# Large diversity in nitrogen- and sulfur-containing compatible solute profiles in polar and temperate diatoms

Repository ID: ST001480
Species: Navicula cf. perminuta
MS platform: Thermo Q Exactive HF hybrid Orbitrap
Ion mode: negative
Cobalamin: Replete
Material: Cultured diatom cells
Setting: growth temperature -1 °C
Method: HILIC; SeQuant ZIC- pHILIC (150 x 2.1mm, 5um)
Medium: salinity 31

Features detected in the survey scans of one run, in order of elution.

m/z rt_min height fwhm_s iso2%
116.024 9.58 9.3e4 13 -
216.089 9.58 7.2e4 4 -
200.094 9.58 7.0e4 20 -
100.003 9.58 5.4e4 19 -
96.056 9.58 3.8e4 8 -
180.066 9.60 2.0e5 14 -
310.047 9.60 1.5e5 13 -
259.130 9.60 1.3e5 11 -
168.009 9.60 1.2e5 11 -
138.019 9.60 6.0e4 12 -
103.003 9.61 3.9e5 10 -
211.001 9.61 3.9e5 13 -
215.033 9.61 1.8e5 14 -
81.952 9.61 6.2e4 8 -
153.525 9.61 5.6e4 7 -
233.155 9.61 5.5e4 25 -
215.092 9.61 4.8e4 15 -
99.008 9.63 2.8e5 14 -
311.039 9.63 2.0e5 13 -
335.034 9.63 1.5e5 21 -
246.110 9.63 1.3e5 10 -
133.013 9.63 1.3e5 16 -
377.086 9.63 7.5e4 10 -
149.008 9.63 6.9e4 20 -
154.511 9.63 5.0e4 8 -
171.040 9.63 4.7e4 5 -
242.115 9.64 3.8e5 12 -
237.125 9.64 2.9e5 25 -
154.947 9.64 9.9e4 9 -
269.936 9.64 6.0e4 13 -
144.029 9.66 5.0e5 11 -
211.976 9.66 4.7e5 21 -
225.017 9.66 3.0e5 14 -
60.980 9.66 2.9e5 11 -
213.973 9.66 2.0e5 18 -
172.830 9.66 1.4e5 20 -
330.919 9.66 1.3e5 8 -
312.909 9.66 1.3e5 6 -
210.078 9.66 1.2e5 4 -
477.064 9.66 1.1e5 8 -
388.985 9.66 8.0e4 14 -
166.062 9.66 7.0e4 14 -
331.026 9.67 5.4e5 17 -
239.004 9.67 3.1e5 5 -
632.090 9.67 1.8e5 6 -
194.996 9.67 1.7e5 6 -
67.018 9.67 1.7e5 12 -
152.871 9.67 1.1e5 4 -
521.028 9.67 9.7e4 9 -
164.027 9.67 8.4e4 12 -
486.052 9.67 7.4e4 8 -
443.822 9.67 6.2e4 12 -
90.009 9.69 2.5e5 10 -
89.013 9.69 1.4e5 12 -
161.046 9.69 1.2e5 29 -
242.104 9.69 1.2e5 14 -
133.040 9.69 1.1e5 11 -
164.046 9.69 9.9e4 14 -
216.089 9.69 9.8e4 6 -
201.077 9.69 9.5e4 10 -
170.833 9.70 2.4e5 26 -
122.035 9.70 1.9e5 5 -
130.956 9.70 1.2e5 31 -
119.024 9.70 1.1e5 13 -
168.836 9.72 1.8e5 24 -
187.062 9.72 1.7e5 23 -
198.078 9.72 1.7e5 27 -
61.036 9.72 1.6e5 8 -
202.073 9.72 1.6e5 6 -
116.024 9.72 1.5e5 9 -
172.062 9.72 1.3e5 17 -
65.013 9.73 5.9e5 5 -
167.836 9.73 5.2e5 9 -
92.024 9.73 4.9e5 7 -
279.053 9.73 3.6e5 8 -
383.047 9.73 2.1e5 5 -
189.078 9.73 1.9e5 10 -
346.045 9.73 1.8e5 5 -
99.019 9.73 1.8e5 13 -
117.018 9.73 1.6e5 33 -
108.019 9.73 1.5e5 12 -
335.044 9.73 1.5e5 4 -
327.058 9.73 1.4e5 5 -
567.212 9.73 1.1e5 6 -
567.190 9.73 9.2e4 5 -
190.073 9.73 7.9e4 5 -
271.068 9.75 5.6e5 7 -
121.051 9.75 4.9e5 19 -
131.035 9.75 4.8e5 11 -
171.831 9.75 3.9e5 9 -
134.035 9.75 3.5e5 15 -
133.051 9.75 3.3e5 10 -
93.008 9.75 3.0e5 8 -
143.107 9.75 2.0e5 8 -
313.024 9.75 1.9e5 12 -
60.979 9.75 1.8e5 15 -
177.078 9.75 1.8e5 10 -
73.028 9.75 1.7e5 19 -
144.056 9.75 1.6e5 9 -
146.035 9.75 1.2e5 14 -
161.083 9.75 1.1e5 8 -
183.067 9.75 9.4e4 14 -
111.055 9.76 2.1e5 19 -
66.009 9.76 2.0e5 8 -
72.992 9.76 1.9e5 28 -
84.008 9.76 1.8e5 7 -
312.038 9.76 1.8e5 5 -
192.988 9.76 1.6e5 5 -
121.040 9.76 1.5e5 11 -
213.088 9.76 1.0e5 4 -
278.057 9.76 8.4e4 5 -
60.869 9.78 4.1e5 8 -
346.872 9.79 1.6e5 15 -
129.091 9.79 1.2e5 7 -
357.016 9.81 2.7e5 11 -
65.997 9.81 2.0e5 14 -
111.019 9.81 1.6e5 18 -
207.030 9.81 1.3e5 9 -
96.056 9.81 7.2e4 10 -
114.935 9.82 2.7e5 7 -
61.027 9.82 2.2e5 17 -
188.995 9.84 3.6e5 13 -
61.010 9.84 1.5e5 11 -
117.928 9.84 9.5e4 5 -
166.054 9.86 6.2e5 84 -
123.901 9.86 3.5e5 47 -
115.075 9.86 2.1e5 75 -
191.056 9.86 2.0e5 19 -
228.988 9.86 1.2e5 9 -
72.008 9.86 1.1e5 13 -
293.049 9.87 5.3e5 9 -
60.967 9.87 3.3e5 14 -
308.996 9.87 3.1e5 13 -
325.033 9.87 2.7e5 11 -
157.011 9.87 2.6e5 13 -
92.049 9.87 2.4e5 23 -
61.005 9.87 1.9e5 13 -
125.899 9.87 1.7e5 19 -
227.492 9.87 1.4e5 12 -
256.237 9.89 1.1e5 17 -
197.004 9.89 1.0e5 6 -
150.067 9.90 3.1e5 20 -
61.018 9.90 2.7e5 10 -
213.074 9.90 2.4e5 8 -
214.080 9.90 2.0e5 28 -
61.009 9.90 1.4e5 12 -
97.040 9.90 1.3e5 6 -
283.265 9.92 4.9e5 147 -
107.024 9.92 1.9e5 22 -
138.066 9.92 1.5e5 20 -
125.035 9.92 1.2e5 5 -
161.045 9.92 1.1e5 6 -
61.017 9.93 3.6e5 19 -
220.007 9.93 1.5e5 11 -
124.051 9.95 2.7e5 6 -
114.935 9.96 3.3e5 25 -
194.905 9.96 3.2e5 15 -
173.957 9.96 7.8e4 7 -
61.027 9.98 3.0e5 10 -
129.091 9.98 1.6e5 14 -
199.170 9.98 1.3e5 8 -
210.931 9.98 1.2e5 5 -
60.981 9.99 5.1e5 7 -
154.947 9.99 4.4e5 8 -
164.038 9.99 1.9e5 16 -
80.011 9.99 1.4e5 10 -
61.003 10.01 3.3e5 16 -
171.138 10.01 1.1e5 19 -
155.001 10.03 5.2e5 6 -
226.054 10.03 2.5e5 78 -
82.029 10.06 6.0e5 6 -
121.051 10.06 5.6e5 6 -
82.040 10.06 5.4e5 5 -
105.045 10.06 5.4e5 7 -
120.056 10.06 4.8e5 6 -
148.051 10.06 4.4e5 15 -
157.051 10.06 4.2e5 7 -
171.067 10.06 4.2e5 8 -
267.026 10.06 4.1e5 11 -
123.055 10.06 4.1e5 6 -
134.035 10.06 4.0e5 8 -
130.040 10.06 4.0e5 7 -
163.062 10.06 3.9e5 6 -
136.051 10.06 3.8e5 5 -
186.078 10.06 3.4e5 11 -
159.067 10.06 3.1e5 9 -
138.067 10.06 2.9e5 6 -
173.082 10.06 2.7e5 8 -
189.078 10.06 2.4e5 4 -
207.051 10.06 2.3e5 14 -
95.024 10.06 2.1e5 43 -
144.056 10.06 1.9e5 24 -
96.056 10.06 1.9e5 7 -
125.035 10.06 1.8e5 8 -
146.072 10.06 1.8e5 32 -
177.078 10.06 1.5e5 20 -
121.040 10.06 1.2e5 6 -
172.062 10.06 1.2e5 6 -
78.966 10.06 1.1e5 22 -
88.003 10.06 1.1e5 51 -
